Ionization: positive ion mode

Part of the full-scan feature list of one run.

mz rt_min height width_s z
736.380 3.09 1.3e4 2 2
427.730 3.09 9.1e3 2 -
834.978 3.09 8.4e3 2 2
503.903 3.09 8.2e3 2 3
480.490 3.09 8.0e3 2 -
466.245 3.09 7.7e3 2 -
480.237 3.09 7.2e3 2 2
639.974 3.09 6.5e3 2 3
471.499 3.09 6.1e3 2 -
378.428 3.09 4.6e3 2 -
940.482 3.09 4.4e3 2 2
427.484 3.09 1.0e4 3 2
569.637 3.09 9.5e3 2 3
466.494 3.09 7.9e3 2 -
503.908 3.09 7.9e3 2 3
652.407 3.09 6.1e3 2 -
611.825 3.09 5.5e3 2 -
625.115 3.09 4.8e3 2 -
257.975 3.09 4.8e3 10 -
625.311 3.09 4.7e3 3 -
541.286 3.10 4.5e3 2 2
611.573 3.10 4.4e3 2 2
539.630 3.10 1.9e4 3 -
488.759 3.10 1.4e4 2 -
488.507 3.10 1.3e4 2 2
651.007 3.10 1.1e4 2 3
808.434 3.10 5.9e3 2 2
539.298 3.11 2.2e4 2 3
505.593 3.11 5.5e3 2 3
619.906 3.11 5.0e3 2 -
497.212 3.11 1.6e4 2 3
243.206 3.11 1.5e4 2 -
255.942 3.11 1.2e4 2 -
548.052 3.11 5.9e3 2 -
484.562 3.11 4.8e3 2 3
451.218 3.12 1.8e4 2 1
542.790 3.12 1.1e4 4 2
552.305 3.12 7.5e3 2 2
245.086 3.12 5.5e3 2 -
507.018 3.12 3.1e4 2 -
326.826 3.12 2.1e4 2 3
516.004 3.12 1.8e4 2 -
489.731 3.12 1.6e4 2 2
515.753 3.12 1.6e4 2 2
940.509 3.12 1.1e4 2 1
680.358 3.12 1.0e4 1 1
687.333 3.12 9.7e3 2 3
633.318 3.12 9.5e3 2 2
756.077 3.12 6.1e3 2 -
481.749 3.12 5.4e3 2 -
682.009 3.12 5.3e3 2 3
755.733 3.12 4.7e3 2 -
516.505 3.12 4.6e3 2 -
502.017 3.12 4.5e3 2 -
422.550 3.13 1.6e4 2 3
435.195 3.13 5.3e3 3 3
367.108 3.13 1.5e4 2 1
403.681 3.13 5.7e3 2 -
361.709 3.13 5.5e3 2 2
537.906 3.13 4.9e3 2 3
521.281 3.13 4.6e3 3 -
701.077 3.14 8.6e3 2 3
177.953 3.14 5.3e3 22 -
535.805 3.14 4.5e3 3 -
692.865 3.14 4.5e3 2 2
273.166 3.14 1.3e4 4 -
359.143 3.14 9.9e3 2 -
526.312 3.14 8.5e3 2 -
713.422 3.14 8.2e3 2 -
526.064 3.14 7.9e3 2 2
272.933 3.14 7.4e3 11 -
236.999 3.14 5.3e3 22 -
357.215 3.14 4.5e3 2 2
724.344 3.15 8.7e3 2 2
414.750 3.15 8.1e3 2 2
217.104 3.15 7.4e3 4 -
229.139 3.15 1.4e4 4 -
260.185 3.15 9.3e3 2 -
562.304 3.15 9.0e3 2 -
502.323 3.15 7.6e3 2 -
559.342 3.15 6.6e3 2 -
562.109 3.15 6.3e3 3 -
273.951 3.15 4.9e3 6 -
702.376 3.15 4.6e3 2 2
239.088 3.16 2.5e4 3 1
229.142 3.16 1.3e4 6 -
439.702 3.16 7.9e3 2 2
562.507 3.16 7.3e3 2 -
572.830 3.16 6.1e3 2 2
408.211 3.16 5.9e3 3 -
562.711 3.16 4.9e3 2 -
500.913 3.16 4.5e3 2 3
185.023 3.16 4.4e3 12 -
358.712 3.16 3.1e4 2 2
377.687 3.16 8.2e3 2 -
840.445 3.16 6.7e3 2 -
702.627 3.16 6.2e3 2 2
565.297 3.17 4.9e3 2 -
535.955 3.17 4.6e3 2 -
464.283 3.18 5.5e3 2 2
327.720 3.18 4.6e3 2 -
569.278 3.19 6.3e3 3 -
600.318 3.19 5.6e3 3 3
273.955 3.20 4.7e3 8 -
566.250 3.20 4.5e3 2 -
458.210 3.21 1.5e4 2 2
255.945 3.21 1.3e4 18 -
534.548 3.21 1.2e4 2 -
606.672 3.21 4.5e3 2 3
534.301 3.21 8.8e3 2 2
712.062 3.21 4.9e3 2 3
682.853 3.21 4.3e3 3 2
272.936 3.22 7.4e3 3 -
188.068 3.22 5.4e3 4 -
581.642 3.22 1.3e4 2 3
160.986 3.23 1.1e4 123 -
431.706 3.24 1.2e4 2 -
394.196 3.24 7.5e3 2 -
717.860 3.24 5.6e3 2 2
375.137 3.24 5.0e3 2 -
482.234 3.24 4.5e3 2 -
481.981 3.24 4.2e3 2 -
645.342 3.25 1.3e4 2 2
654.837 3.25 5.0e3 3 2
559.804 3.25 4.3e3 2 -
645.595 3.25 1.6e4 2 2
626.839 3.25 6.6e3 3 -
860.121 3.25 6.2e3 2 3
655.080 3.25 5.9e3 3 2
560.054 3.25 5.2e3 3 -
626.586 3.25 4.8e3 2 2
545.305 3.25 4.3e3 2 2
427.882 3.26 2.0e4 2 3
633.336 3.26 1.6e4 2 2
641.320 3.26 1.5e4 2 2
695.758 3.26 5.8e3 2 -
565.576 3.26 5.2e3 3 -
696.164 3.26 4.5e3 3 -
652.311 3.26 4.4e3 2 2
259.199 3.26 2.1e4 2 1
654.341 3.26 5.3e3 3 -
682.339 3.26 4.9e3 2 2
428.549 3.26 4.7e3 2 -
696.363 3.26 4.6e3 3 -
255.942 3.27 1.3e4 4 -
553.783 3.28 8.9e3 3 -
631.087 3.28 1.3e4 3 2
644.358 3.28 1.3e4 2 -
553.777 3.28 9.9e3 3 -
553.529 3.28 8.5e3 3 2
793.773 3.28 5.7e3 2 3
341.657 3.28 5.4e3 2 -
277.628 3.28 4.9e3 2 -
737.702 3.28 4.6e3 3 3
256.168 3.28 4.2e3 2 -
641.810 3.29 2.1e4 2 2
631.338 3.29 2.0e4 2 -
516.303 3.29 1.8e4 2 1
841.451 3.29 1.0e4 2 1
631.842 3.29 7.1e3 2 -
841.781 3.29 6.9e3 2 -
640.825 3.29 5.2e3 2 -
793.428 3.29 5.2e3 2 1
203.063 3.30 1.0e4 4 -
677.327 3.30 7.7e3 2 2
718.157 3.30 5.5e3 2 2
717.710 3.30 4.3e3 2 3
406.652 3.30 1.1e4 2 2
584.816 3.31 1.6e4 2 2
584.567 3.31 1.1e4 2 2
649.330 3.31 4.5e3 2 1
732.588 3.31 1.0e4 2 2
736.385 3.31 7.6e3 3 2
732.338 3.31 6.6e3 2 2
742.072 3.31 5.8e3 2 2
594.059 3.31 5.4e3 3 -
593.862 3.31 4.8e3 1 -
528.284 3.31 4.3e3 1 2
976.108 3.32 6.7e3 2 3
742.321 3.32 5.2e3 1 -
819.053 3.32 4.9e3 3 -
744.771 3.32 4.6e3 3 -
656.583 3.32 4.4e3 2 -
575.989 3.32 1.8e4 2 3
556.981 3.32 9.1e3 2 3
869.814 3.32 7.2e3 2 -
779.612 3.32 6.7e3 4 -
247.086 3.32 6.2e3 3 -
725.182 3.32 5.9e3 2 -
830.507 3.32 5.4e3 2 -
863.473 3.32 5.0e3 2 1
870.210 3.32 4.5e3 2 -
126.991 3.32 4.4e3 25 -
185.114 3.33 2.4e4 2 -
591.644 3.33 2.3e4 2 3
574.305 3.33 1.2e4 2 -
604.630 3.33 1.1e4 3 -
574.057 3.33 9.2e3 2 2
944.179 3.33 7.2e3 4 -
765.405 3.33 6.7e3 2 -
